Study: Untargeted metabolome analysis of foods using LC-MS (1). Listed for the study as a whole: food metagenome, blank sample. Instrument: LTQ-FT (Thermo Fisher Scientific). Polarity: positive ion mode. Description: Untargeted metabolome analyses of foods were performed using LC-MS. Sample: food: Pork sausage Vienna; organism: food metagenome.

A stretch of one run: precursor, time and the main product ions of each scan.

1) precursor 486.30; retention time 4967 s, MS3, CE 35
mz | 201.1343 | 251.1401 | 279.3206 | 343.2146 | 373.2082 | 383.5186 | 401.2756 | 442.1721 | 458.3205
I | 109 | 41 | 48 | 41 | 96 | 68 | 134 | 58 | 999

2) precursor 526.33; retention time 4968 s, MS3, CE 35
mz | 203.2810 | 467.2678 | 480.7952
I | 480 | 278 | 999

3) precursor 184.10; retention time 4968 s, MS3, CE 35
mz | 59.8142 | 85.9837 | 124.9767 | 159.6830
I | 136 | 999 | 888 | 656

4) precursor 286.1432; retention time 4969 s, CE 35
mz | 201.0061
I | 999

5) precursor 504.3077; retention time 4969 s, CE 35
mz | 363.3693 | 486.2133
I | 999 | 69

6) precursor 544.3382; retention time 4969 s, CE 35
mz | 184.0564 | 526.4377
I | 644 | 999

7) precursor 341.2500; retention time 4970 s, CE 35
mz | 247.1548 | 323.3510
I | 46 | 999

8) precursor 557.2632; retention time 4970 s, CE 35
mz | 272.2434 | 286.1463 | 444.3075 | 472.2843 | 486.2098
I | 81 | 65 | 42 | 999 | 502

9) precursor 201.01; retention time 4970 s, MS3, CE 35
mz | 115.0879 | 142.9958 | 159.0586 | 171.0443 | 173.0191
I | 149 | 686 | 80 | 999 | 502

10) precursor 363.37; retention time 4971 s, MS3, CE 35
mz | 106.9646 | 108.9828 | 117.0411 | 119.0986 | 120.9218 | 130.8815 | 135.0263 | 137.0867 | 145.0298 | 146.8795 | 149.2722 | 150.9850 | 154.9431 | 159.0411 | 161.1222 | 163.1731 | 164.8938 | 172.9431 | 175.1365 | 177.2588 | 187.0424 | 188.9313 | 200.9802 | 202.9542 | 215.1686 | 217.2495 | 245.4014 | 249.3545 | 253.1259 | 259.4461 | 261.2064 | 271.2102 | 289.1271 | 307.4780 | 327.6990 | 345.2801
I | 225 | 143 | 167 | 184 | 345 | 432 | 432 | 249 | 523 | 201 | 231 | 208 | 109 | 456 | 180 | 201 | 100 | 332 | 443 | 258 | 195 | 339 | 178 | 131 | 253 | 132 | 149 | 109 | 197 | 110 | 354 | 631 | 999 | 96 | 118 | 664

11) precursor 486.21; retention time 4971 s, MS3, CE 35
mz | 138.2216 | 165.0021 | 191.3307 | 266.0860 | 271.3292 | 289.3400 | 332.0936 | 334.4793 | 360.5391 | 398.3455 | 443.2160 | 455.3936
I | 45 | 48 | 57 | 60 | 343 | 518 | 74 | 107 | 43 | 84 | 999 | 76

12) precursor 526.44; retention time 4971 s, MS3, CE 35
mz | 171.4206 | 181.0549 | 182.2282 | 199.1671 | 235.3503 | 269.3889 | 338.5044 | 347.9079 | 360.2777 | 465.4019 | 467.2284 | 472.3599 | 482.5374 | 508.2357
I | 66 | 999 | 89 | 83 | 68 | 297 | 176 | 135 | 286 | 45 | 168 | 246 | 274 | 45

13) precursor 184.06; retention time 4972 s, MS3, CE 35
mz | 86.0495
I | 999

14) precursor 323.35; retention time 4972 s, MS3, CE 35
mz | 107.1559 | 108.9835 | 120.9092 | 132.9141 | 135.0655 | 147.1026 | 149.0413 | 151.1075 | 156.9633 | 159.0751 | 163.2467 | 169.0956 | 171.1304 | 175.0429 | 179.1506 | 182.9541 | 185.0175 | 190.9290 | 194.8790 | 197.1780 | 205.1063 | 209.0361 | 213.1390 | 217.1219 | 225.3110 | 227.1599 | 241.0013 | 245.1688 | 247.3544 | 251.2770 | 267.2762 | 277.0914 | 279.3890 | 287.2947 | 303.4758 | 305.1810
I | 88 | 77 | 72 | 72 | 86 | 71 | 102 | 66 | 73 | 61 | 192 | 164 | 53 | 65 | 70 | 93 | 88 | 61 | 69 | 117 | 61 | 74 | 98 | 54 | 55 | 52 | 74 | 121 | 486 | 85 | 104 | 111 | 55 | 263 | 49 | 999

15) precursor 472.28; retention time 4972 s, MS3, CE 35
mz | 251.2554 | 272.3541 | 296.2575 | 345.2548 | 373.2377 | 374.8434 | 401.1938 | 444.2924
I | 59 | 60 | 58 | 46 | 227 | 86 | 188 | 999

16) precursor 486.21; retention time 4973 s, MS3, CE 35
mz | 295.2837 | 310.1442 | 373.3627 | 383.4925 | 401.2094 | 458.2348 | 468.4307
I | 56 | 102 | 45 | 52 | 102 | 999 | 73

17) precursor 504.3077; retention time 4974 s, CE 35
mz | 363.3023 | 486.2126
I | 999 | 53

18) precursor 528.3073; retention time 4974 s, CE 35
mz | 313.3314 | 387.3234 | 467.3054 | 510.2299
I | 44 | 629 | 56 | 999

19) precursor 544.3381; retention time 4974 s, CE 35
mz | 184.0860 | 526.3608
I | 526 | 999

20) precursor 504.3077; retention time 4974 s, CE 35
mz | 363.3228 | 364.3438 | 487.3457
I | 275 | 999 | 80

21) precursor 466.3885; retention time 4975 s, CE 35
mz | 152.9877 | 165.0999 | 170.9080 | 181.2251 | 185.1813 | 189.0833 | 203.2173 | 207.1590 | 217.2379 | 230.9801 | 235.1618 | 255.2177 | 267.1723 | 268.1170 | 283.0828 | 287.3148 | 292.2480 | 297.1936 | 305.3101 | 309.2358 | 311.3099 | 314.8327 | 323.2957 | 325.2718 | 397.3539 | 405.1865 | 407.3867 | 413.2867 | 421.4266 | 423.3962 | 424.9986 | 430.4321 | 434.3787 | 448.2765 | 449.0252 | 449.6587
I | 197 | 85 | 96 | 108 | 229 | 196 | 176 | 205 | 234 | 86 | 179 | 135 | 80 | 74 | 143 | 999 | 65 | 207 | 736 | 159 | 186 | 183 | 87 | 207 | 72 | 73 | 208 | 100 | 185 | 183 | 83 | 215 | 133 | 916 | 228 | 107

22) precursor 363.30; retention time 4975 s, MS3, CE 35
mz | 104.9988 | 108.9709 | 117.1782 | 123.0850 | 131.1357 | 133.0113 | 135.0897 | 136.9675 | 144.9617 | 147.0942 | 149.0042 | 151.1766 | 153.0571 | 159.1371 | 161.1602 | 163.1348 | 173.0512 | 177.0716 | 187.1888 | 189.3748 | 190.9686 | 201.0209 | 203.2552 | 205.3051 | 215.2599 | 219.2722 | 225.1288 | 229.1229 | 233.2238 | 235.0298 | 247.1766 | 271.3242 | 289.3741 | 307.4424 | 319.3098 | 345.3463
I | 254 | 624 | 170 | 192 | 743 | 390 | 730 | 157 | 684 | 598 | 822 | 151 | 147 | 414 | 648 | 229 | 408 | 297 | 525 | 346 | 299 | 425 | 330 | 201 | 335 | 321 | 189 | 186 | 201 | 196 | 415 | 934 | 999 | 146 | 147 | 308

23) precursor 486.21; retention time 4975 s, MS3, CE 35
mz | 155.0291 | 231.1584 | 271.3536 | 289.0973 | 345.0446 | 387.2136 | 388.6377 | 430.2953 | 443.1813
I | 140 | 107 | 270 | 210 | 245 | 77 | 492 | 188 | 999

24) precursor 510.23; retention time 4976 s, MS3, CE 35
mz | 154.8915 | 187.1116 | 188.1116 | 201.0385 | 215.1212 | 225.3747 | 227.0681 | 229.0115 | 232.0454 | 295.3637 | 313.2672 | 339.4500 | 356.4207 | 359.2156 | 385.2708 | 387.0974 | 412.7258 | 430.5677 | 440.3477 | 450.4231 | 467.3659 | 473.4749 | 492.0940
I | 52 | 66 | 66 | 60 | 120 | 147 | 58 | 43 | 46 | 175 | 599 | 45 | 456 | 50 | 123 | 42 | 60 | 93 | 55 | 50 | 999 | 57 | 204

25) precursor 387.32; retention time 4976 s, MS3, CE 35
mz | 118.9544 | 128.9784 | 157.1648 | 158.7779 | 161.2747 | 171.0764 | 174.9650 | 185.1356 | 187.2370 | 197.0186 | 199.2263 | 201.1360 | 203.3376 | 213.4994 | 215.2332 | 217.0609 | 221.1424 | 226.2889 | 239.4816 | 254.2099 | 279.3422 | 311.3488 | 329.3365 | 331.4202 | 357.4494 | 369.6273
I | 568 | 877 | 657 | 340 | 999 | 571 | 471 | 647 | 243 | 211 | 281 | 150 | 142 | 275 | 211 | 306 | 974 | 885 | 571 | 119 | 644 | 222 | 316 | 263 | 146 | 284

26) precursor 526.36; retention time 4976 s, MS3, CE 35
mz | 157.3574 | 171.2654 | 181.1113 | 198.9681 | 209.0492 | 235.3189 | 269.4637 | 275.2390 | 437.4009 | 441.5002 | 467.1552 | 494.6359 | 508.5368
I | 51 | 122 | 999 | 314 | 57 | 260 | 208 | 137 | 69 | 442 | 220 | 140 | 75

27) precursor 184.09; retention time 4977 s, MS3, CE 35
mz | 60.0656 | 85.9826 | 124.9087 | 141.7155 | 166.0483
I | 56 | 999 | 697 | 44 | 106

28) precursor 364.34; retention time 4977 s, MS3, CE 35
mz | 105.0098 | 108.8326 | 117.5504 | 121.1211 | 124.1428 | 131.0194 | 131.9623 | 135.1497 | 145.0702 | 146.0020 | 148.0656 | 149.1544 | 160.0247 | 162.3775 | 166.1420 | 170.5866 | 176.3221 | 178.3091 | 187.2804 | 188.2182 | 192.1289 | 201.0959 | 206.9986 | 215.2694 | 216.2040 | 217.1443 | 230.4116 | 254.4931 | 262.2014 | 272.4015 | 288.2348 | 289.3604 | 290.2983 | 301.7986 | 306.6532 | 346.6224
I | 572 | 415 | 556 | 707 | 628 | 275 | 617 | 795 | 791 | 667 | 296 | 532 | 814 | 259 | 222 | 339 | 342 | 439 | 256 | 241 | 236 | 627 | 294 | 396 | 328 | 300 | 369 | 227 | 298 | 787 | 459 | 999 | 338 | 490 | 435 | 252

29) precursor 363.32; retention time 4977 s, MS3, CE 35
mz | 108.9656 | 122.9862 | 135.1256 | 170.9435 | 181.1976 | 187.1834 | 201.0417 | 205.2028 | 209.2397 | 289.3058
I | 563 | 999 | 308 | 153 | 188 | 474 | 332 | 412 | 567 | 543

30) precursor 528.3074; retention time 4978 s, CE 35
mz | 387.3423 | 467.3391 | 510.2903
I | 468 | 60 | 999
